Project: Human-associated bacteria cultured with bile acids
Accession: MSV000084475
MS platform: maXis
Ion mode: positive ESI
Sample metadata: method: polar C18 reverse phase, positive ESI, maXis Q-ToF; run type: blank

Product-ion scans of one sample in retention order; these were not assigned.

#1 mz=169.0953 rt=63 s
m/z = 84.9595 88.9091 88.9529 89.9402 102.9191 109.0159 109.0519 112.0890 115.0131 115.9707 123.0817 128.9502 152.9535 154.0719
Abund = 9999 863 863 666 922 882 804 1196 941 941 765 1451 647 686

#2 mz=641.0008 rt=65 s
m/z = 188.9130 194.0981 347.8990 362.8824 456.9144 456.9860 478.8156 488.8825 529.0243 542.0095 554.2012 565.9080 577.9395 602.0145
Abund = 2051 1692 1948 2102 1897 2461 2153 1897 1948 2614 2153 2102 1538 9999

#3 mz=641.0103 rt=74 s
m/z = 155.0843 214.9123 227.1451 330.1734 358.9786 405.1519 474.9669 522.9144 534.4671 568.4257 602.0275 613.1860 622.0171 625.8972
Abund = 4077 4660 5146 4174 3398 3884 3884 3786 4758 4660 9999 3203 3300 5727

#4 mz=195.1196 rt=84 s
m/z = 82.9340 83.9286 107.0484 108.0523 116.9869 132.9015 135.0451 136.0497 154.0761 168.9234 174.9724 175.9997 179.1076 195.1198
Abund = 754 842 2983 737 789 754 9999 614 1404 929 1894 1088 579 789

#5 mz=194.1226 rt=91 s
m/z = 101.9512 107.0488 110.9080 118.9186 118.9562 125.9594 135.0449 136.0527 141.9697 149.9622 150.9131 154.0756 166.9801 172.9507
Abund = 587 6396 494 707 668 547 9999 614 494 654 614 2217 627 521

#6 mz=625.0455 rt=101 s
m/z = 393.9723 415.9725 455.9875 475.9930 477.9901 540.0054 558.0172 622.0287 623.0314
Abund = 319 203 291 251 505 1227 365 9999 1634

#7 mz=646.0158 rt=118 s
m/z = 254.0021 280.9043 315.1006 341.9705 344.8044 385.9695 413.3922 461.8166 508.7550 515.7748 576.9455 622.0255 643.9470 644.0108
Abund = 1061 833 1439 1111 859 1086 959 1010 859 985 732 1515 783 9999

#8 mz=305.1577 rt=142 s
m/z = 86.0998 91.0543 118.9976 178.9328 181.1349 184.8917 197.0785 203.0378 207.9765 209.0753 209.1334 218.8944 239.9559 305.1560
Abund = 947 947 1494 905 1537 1011 1053 926 969 1053 1011 926 1053 9999

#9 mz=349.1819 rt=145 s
m/z = 112.9920 141.0631 169.1088 185.1012 205.0420 212.8803 216.9818 222.8805 223.0277 231.0509 251.0988 255.0606 269.1274 349.1863
Abund = 1222 1222 1172 923 1147 1322 1122 997 1097 1197 948 1396 2020 9999

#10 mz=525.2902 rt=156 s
m/z = 101.0660 178.8876 180.9300 191.0039 241.1374 254.9245 271.0822 292.9249 294.8762 300.9993 392.8226 420.8802 454.7902 525.2855
Abund = 958 709 900 1073 766 709 690 709 728 900 824 1073 766 9999

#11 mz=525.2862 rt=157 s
m/z = 86.0968 110.0703 129.1030 152.0575 235.0513 252.9244 263.0725 269.0962 285.0877 302.9371 373.2351 405.9891 463.9472 525.2919
Abund = 671 1225 889 755 721 856 956 839 688 788 755 822 1006 9999

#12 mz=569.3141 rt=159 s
m/z = 90.9805 122.9418 158.9671 205.9877 226.9462 244.0642 362.8694 375.9195 405.8405 425.3498 447.2571 508.0425 540.0235 569.3158
Abund = 1209 1335 1033 1108 1310 1435 1511 1260 1360 1360 1008 1184 1058 9999

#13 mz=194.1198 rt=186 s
m/z = 107.0496 107.9258 123.9647 133.9286 134.9435 135.0437 136.0481 136.0844 152.9517 162.1010 168.9213 170.9468 172.9805 194.1193
Abund = 7792 893 684 665 950 9999 1273 931 742 760 703 779 1216 970

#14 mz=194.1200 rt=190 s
m/z = 84.9589 105.0692 107.0488 107.0761 110.9749 112.9341 132.0879 135.0441 159.9817 162.0142 166.0425 167.1530 170.9069 191.0836
Abund = 873 1599 7231 855 948 892 669 9999 669 892 985 892 669 762

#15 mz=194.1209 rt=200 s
m/z = 84.9594 90.9002 98.0617 107.0503 113.9639 132.9690 135.0448 136.0434 136.1004 147.0310 151.9409 192.1362
Abund = 700 489 635 8661 700 782 9999 668 684 668 424 749

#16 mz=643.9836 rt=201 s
m/z = 136.0751 140.0658 169.0963 263.1924 280.0520 339.0756 345.1335 392.8332 394.9087 399.0487 405.7332 410.9413 443.9769 480.1538
Abund = 7620 6350 7302 7620 8412 6189 6824 9999 6507 6824 7142 6507 6189 6032

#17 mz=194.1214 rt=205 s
m/z = 97.9676 98.0587 105.0435 107.0492 123.0806 124.1125 128.0278 135.0430 136.0449 137.1118 154.0704 164.9143 185.9887
Abund = 292 530 247 4885 521 256 495 9999 221 336 345 380 283

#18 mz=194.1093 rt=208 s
m/z = 106.0277 107.0490 108.9693 113.9394 119.0499 132.9838 134.0606 134.0767 135.0428 140.9529 148.0781 164.9850 170.9913 192.0893
Abund = 776 4289 594 908 676 710 478 940 9999 1964 511 544 511 710

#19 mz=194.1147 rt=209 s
m/z = 84.9395 84.9588 96.0516 98.0639 107.0486 119.0875 129.0594 134.9328 135.0430 136.0486 137.0759 149.0454 152.1229 171.0124
Abund = 893 877 674 2074 7201 826 691 877 9999 1500 928 742 674 641

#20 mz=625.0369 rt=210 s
m/z = 331.9529 393.9719 413.9807 415.9746 455.9875 475.9942 477.9893 540.0065 541.0067 558.0198 622.0292 623.0318
Abund = 312 431 349 207 373 397 641 1632 277 625 9999 1734

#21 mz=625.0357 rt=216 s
m/z = 393.9727 413.9792 455.9872 475.9943 477.9893 540.0056 558.0174 622.0286 623.0331
Abund = 241 229 328 317 609 1440 560 9999 1734

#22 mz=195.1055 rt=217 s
m/z = 85.9443 91.0538 99.0664 107.0519 108.0544 124.1131 135.0442 141.0233 151.0923 154.0684 159.9373 160.1002 178.9154 192.8764
Abund = 901 989 835 6132 857 1538 9999 857 1252 769 879 659 813 923

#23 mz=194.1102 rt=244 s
m/z = 77.0398 107.0485 119.0892 124.0502 126.9989 129.0207 135.0450 136.0490 174.9740
Abund = 547 5288 519 360 432 504 9999 1023 389

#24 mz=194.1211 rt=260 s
m/z = 101.0416 107.0498 108.0515 133.0625 135.0434 136.0462 136.0822 136.9307 149.0686 167.1173 169.0910 169.1332 179.1390 194.1194
Abund = 850 7314 521 534 9999 534 534 521 657 507 712 507 575 1343

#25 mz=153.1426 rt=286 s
m/z = 80.0578 113.9667 127.0892
Abund = 7256 9999 9999

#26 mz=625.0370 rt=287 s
m/z = 351.9601 393.9702 455.9872 457.9828 475.9947 477.9888 540.0040 541.0062 558.0176 622.0283 623.0319
Abund = 215 258 290 208 271 372 1479 220 601 9999 1676

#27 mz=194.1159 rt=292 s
m/z = 106.0534 107.0481 108.0531 116.9292 125.0329 135.0452 136.0486 140.0131 154.9492 177.1299
Abund = 381 4494 1420 355 657 9999 420 591 644 473

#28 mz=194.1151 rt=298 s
m/z = 79.0536 82.0699 95.0578 104.9990 107.0448 108.0530 112.9207 135.0441 136.0455 148.0611 161.0529 174.0012 179.0857
Abund = 517 690 766 555 2221 1265 613 9999 1781 479 920 900 1245

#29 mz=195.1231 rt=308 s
m/z = 79.0514 80.9474 81.9585 91.0521 94.0769 98.0591 107.0487 108.0550 135.0437 136.0452 139.1237 140.9494 169.0799 191.0606
Abund = 398 669 814 886 723 832 6508 669 9999 543 796 1012 723 814

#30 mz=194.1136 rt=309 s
m/z = 85.9454 88.9534 107.0496 108.0529 115.9410 135.0438 136.0473 136.0998 137.0511 149.1019 149.9645 151.0619 176.0843 194.1157
Abund = 593 395 6210 1953 570 9999 1791 384 372 349 558 1011 395 1349

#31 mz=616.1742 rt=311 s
m/z = 125.9967 133.0608 252.9349 272.8879 278.8932 290.0139 331.9562 351.9675 398.0648 413.9767 418.8202 457.9486 475.9971 540.0038
Abund = 3635 3635 4016 4848 4016 4167 5532 4772 4470 4697 3635 3864 8940 9999

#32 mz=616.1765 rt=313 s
m/z = 90.9771 241.0800 288.9232 316.8717 333.9502 351.9091 393.9724 455.9913 477.9853 540.0017 557.1720 558.0148 558.1735 616.1785
Abund = 3628 4336 3806 3628 4956 3982 8051 3806 4602 9999 8847 6284 8232 7963

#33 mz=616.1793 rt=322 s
m/z = 155.0804 158.9646 300.8959 312.8842 329.0002 330.9411 350.0004 509.0357 539.6683 539.9981 540.0261 557.1733 558.0183 616.1754
Abund = 2639 2761 2944 2761 2453 2700 3986 2822 2700 3435 3191 4602 3681 9999

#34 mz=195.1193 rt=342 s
m/z = 77.0382 107.0491 108.0535 125.0717 126.9633 135.0421 136.0462 137.0564 137.1063 142.9755 155.9189 177.1043 192.9791
Abund = 416 5273 1134 775 435 9999 1267 756 813 926 945 529 699

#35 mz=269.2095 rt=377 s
m/z = 83.0575 179.1444 186.2238 187.2260 199.0344 249.1128 251.8823
Abund = 1883 1121 9999 1614 3452 1435 2646

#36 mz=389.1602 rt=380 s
m/z = 91.0545 211.0258 229.0344 230.0296 231.0365 232.0410 247.0462 248.0415 269.0454 287.0583 295.0552 306.0692 323.0793 324.0730
Abund = 2073 5620 4819 2280 2306 1450 9999 1114 1814 6762 1243 2824 5932 1683

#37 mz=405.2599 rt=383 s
m/z = 113.0582 135.0071 161.0191 191.0788 243.1703 277.1794 293.1271 333.1566 334.1643 347.1684 357.1940 373.0992 396.3224 405.2599
Abund = 275 155 212 149 155 229 195 207 195 275 195 235 224 9999

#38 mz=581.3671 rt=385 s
m/z = 128.9503 174.9473 184.8888 185.8930 200.9595 304.8546 306.9154 310.8344 346.7920 361.2366 451.1190 459.2769 579.3577 581.3707
Abund = 2088 1130 824 1053 632 498 594 498 555 1609 651 671 709 9999

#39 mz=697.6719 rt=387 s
m/z = 200.9525 226.8735 244.0987 312.8608 336.8546 360.3222 361.0016 361.3258 365.1407 414.8930 427.9494 509.0038 589.2456 660.9838
Abund = 2519 881 738 717 738 9999 1086 3545 717 861 1168 697 799 738

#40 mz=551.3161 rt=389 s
m/z = 133.9845 158.9660 162.0251 215.0856 216.0886 258.9328 259.9346 336.9389 344.9844 365.1499 440.3359 447.2712 447.4704 551.3191
Abund = 694 676 582 1050 600 844 788 900 694 638 713 600 694 9999

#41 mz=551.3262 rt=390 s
m/z = 90.9764 114.9644 149.0180 158.9569 184.1090 184.8875 191.0722 202.9010 213.0140 216.9416 259.1130 480.9740 548.3749 551.3195
Abund = 1003 976 1105 1080 1671 1620 925 976 976 925 2313 1260 976 9999

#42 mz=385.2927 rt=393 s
m/z = 149.0434 182.0586 184.8872 207.0285 208.0318 217.1025 223.0632 225.0428 227.0166 281.0523 299.0605 310.3162 383.2744 385.2932
Abund = 411 215 570 215 425 350 1009 2295 252 248 1337 215 565 9999

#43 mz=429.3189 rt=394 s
m/z = 85.1023 90.9772 156.0805 158.9617 162.0478 226.9540 244.8490 261.1109 324.3235 361.0377 385.1340 426.3574 427.2972 429.3180
Abund = 222 432 210 1235 284 568 191 241 334 198 327 253 581 9999

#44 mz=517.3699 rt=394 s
m/z = 107.9636 128.9543 190.9264 199.1011 315.1988 338.0047 391.1899 437.2050 445.1277 480.1981 485.2281 498.3835 515.3495 517.3732
Abund = 363 748 395 457 384 415 374 332 374 291 343 332 363 9999

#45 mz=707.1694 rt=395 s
m/z = 83.0592 90.9658 184.0833 200.9557 201.9540 226.9540 232.9152 242.9421 277.0317 295.8719 363.8273 437.2150 476.1998 707.1661
Abund = 851 868 1094 1649 695 695 781 1354 851 695 746 868 729 9999

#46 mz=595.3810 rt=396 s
m/z = 90.9768 140.9422 182.8950 184.8826 186.0198 186.8879 198.1287 252.8738 319.1864 346.7953 348.9186 514.2195 592.1897 595.3870
Abund = 1081 1202 961 1346 1202 986 1130 1755 1178 1250 986 1058 1178 9999

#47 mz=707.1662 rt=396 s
m/z = 88.0601 128.9503 165.0134 226.9545 232.9086 233.1681 233.8956 242.9426 301.1860 310.9242 336.9255 437.1927 575.0856 707.1658
Abund = 1006 1399 671 1108 612 627 714 597 758 1122 656 875 627 9999

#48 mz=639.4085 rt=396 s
m/z = 120.9862 159.0823 164.9229 226.9544 228.9522 230.9228 264.9343 301.0884 311.2989 337.0552 339.1544 508.8084 577.3185 639.4077
Abund = 898 939 735 816 1020 1142 755 816 796 980 714 1122 776 9999

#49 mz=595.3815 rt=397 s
m/z = 114.0605 128.9547 149.1339 184.8939 208.1019 234.9124 252.8793 290.1430 320.8763 346.7851 390.2244 425.0345 509.2679 595.3835
Abund = 1531 1081 1214 1715 1293 1055 1899 1319 2453 1081 1319 1214 1319 9999

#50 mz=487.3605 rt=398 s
m/z = 90.9750 128.9534 158.9626 203.0991 225.8815 229.2374 281.0770 283.2622 284.2999 431.1738 484.3215 484.4857 485.3496 487.3601
Abund = 692 393 453 333 342 615 487 1179 393 325 359 718 991 9999

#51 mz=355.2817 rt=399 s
m/z = 77.0056 80.9997 89.0058 97.0435 101.0427 113.0420 119.0546 137.0458 143.0949 147.0898 149.0597 158.9657 235.2080 355.2830
Abund = 843 566 579 528 994 554 1144 579 767 918 490 818 541 9999

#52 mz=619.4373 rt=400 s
m/z = 393.9659 413.9780 415.9779 416.9525 455.9858 475.9940 477.9888 478.9831 540.0077 541.0235 557.1608 558.0126 559.0280 619.4385
Abund = 1800 868 970 1002 1431 2154 4170 938 9896 745 643 2759 622 9999

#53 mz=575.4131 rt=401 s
m/z = 105.0323 158.9656 181.1039 184.8851 198.1331 200.9492 264.9284 326.7997 353.8319 371.8304 397.0336 573.2982 573.3659 575.4146
Abund = 178 132 117 341 160 238 132 107 135 174 185 128 220 9999

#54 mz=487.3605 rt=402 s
m/z = 124.9695 128.9535 198.2044 217.1042 228.2276 238.9302 241.0522 396.0307 411.4109 413.7519 420.3279 472.2857 485.3438 487.3605
Abund = 69 65 69 51 52 67 60 61 74 58 56 78 85 9999

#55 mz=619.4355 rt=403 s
m/z = 331.9588 351.9568 353.9565 393.9717 415.9689 455.9873 475.9991 477.9888 540.0079 541.0034 558.0190 616.1755 617.1715 619.4403
Abund = 798 1310 773 1813 1631 2325 2035 3679 9999 1842 3664 1064 872 4231

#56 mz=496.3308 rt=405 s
m/z = 90.9755 158.9631 176.9732 190.0401 226.9544 237.1124 244.8436 265.1029 302.8802 339.8702 346.7880 437.2063 453.2356 496.3311
Abund = 5854 8481 1588 972 9999 948 948 948 1114 948 972 948 972 6352

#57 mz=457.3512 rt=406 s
m/z = 128.9540 137.1071 184.8908 202.2120 227.2004 253.8723 317.2071 373.0992 455.0395 455.1916 455.3392 457.3472
Abund = 840 582 3427 690 733 948 754 776 1207 776 1531 9999

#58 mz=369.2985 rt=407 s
m/z = 134.1043 139.0782 161.1315 163.0021 167.0561 178.0166 184.8877 185.8886 200.9569 289.1058 313.2078 342.1464 355.0773 369.2990
Abund = 626 626 644 902 626 902 9999 829 755 902 1197 792 644 8324

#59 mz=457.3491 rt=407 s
m/z = 86.1046 138.0046 177.0913 184.8905 185.8857 186.8945 224.8824 253.1159 253.8858 271.0944 334.1358 386.1892 452.9043 457.3510
Abund = 664 465 597 1793 505 850 505 664 850 717 505 584 491 9999

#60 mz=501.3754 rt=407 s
m/z = 90.9770 91.0616 158.9633 184.8878 202.8962 204.0990 225.0896 226.9538 227.9598 252.8753 266.1631 437.2133 499.3659 501.3728
Abund = 6562 832 4345 4499 586 616 724 6176 693 1957 632 1032 1479 9999

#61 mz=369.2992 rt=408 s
m/z = 154.0870 179.1320 184.8813 197.0591 210.9544 230.1140 266.9982 283.0304 285.0084 299.0577 303.0275 313.1976 367.2834 369.2955
Abund = 944 901 729 1459 944 794 4721 1094 858 1052 815 1008 1244 9999

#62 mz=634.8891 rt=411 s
m/z = 90.9772 226.9524 227.9551 229.0166 248.1583 285.8125 295.8571 321.2028 322.9457 362.9272 401.2234 612.0505 632.3344 633.1356
Abund = 1291 9999 1445 663 676 604 841 569 498 983 545 509 509 604

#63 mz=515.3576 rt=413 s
m/z = 128.9519 179.0179 184.8910 244.8449 256.2643 258.0587 284.2653 311.3018 436.8584 469.2596 499.3453 512.5087 513.3668 515.3563
Abund = 1705 1372 1662 1413 3200 1185 915 977 1164 1060 873 977 956 9999

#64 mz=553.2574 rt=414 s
m/z = 90.9811 128.9546 170.0523 193.1313 216.9234 298.3439 350.2686 353.2690 444.1100 539.8525 550.6310 551.3875 551.6277 553.2537
Abund = 809 1149 610 794 681 624 695 695 681 695 1872 893 1433 9999

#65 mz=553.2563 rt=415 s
m/z = 119.0907 158.9625 216.9222 220.1701 224.0606 226.9516 322.8826 379.1375 419.0053 419.1845 437.1734 550.6354 551.6293 553.2499
Abund = 715 1102 1445 773 758 858 701 615 744 744 673 2088 1359 9999

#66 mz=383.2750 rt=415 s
m/z = 87.9756 159.9685 165.0459 168.9845 185.8927 216.8683 261.0551 268.1148 340.3481 348.2836 365.2509 383.2768
Abund = 477 342 367 440 477 269 416 440 489 403 477 9999

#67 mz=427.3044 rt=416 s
m/z = 90.9771 133.9856 156.9476 158.9644 184.8836 210.1519 226.9530 258.1172 259.0458 315.1267 333.0870 425.2823 425.3290 427.3045
Abund = 7983 672 576 7089 1168 656 2544 544 704 592 608 3488 1232 9999

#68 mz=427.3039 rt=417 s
m/z = 90.9767 158.9643 160.9323 169.1096 184.8913 186.8992 226.9532 315.1123 319.1929 387.2267 395.3406 425.2908 425.3333 427.3011
Abund = 4326 9999 618 666 1544 781 2016 764 601 504 569 5722 796 9984

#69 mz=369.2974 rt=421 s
m/z = 82.0713 83.0887 109.1018 128.9526 142.0746 164.9381 180.1362 184.8901 285.2986 286.3026 299.0645 367.2139 369.2943
Abund = 699 836 768 597 512 1024 682 4316 444 597 563 580 9999
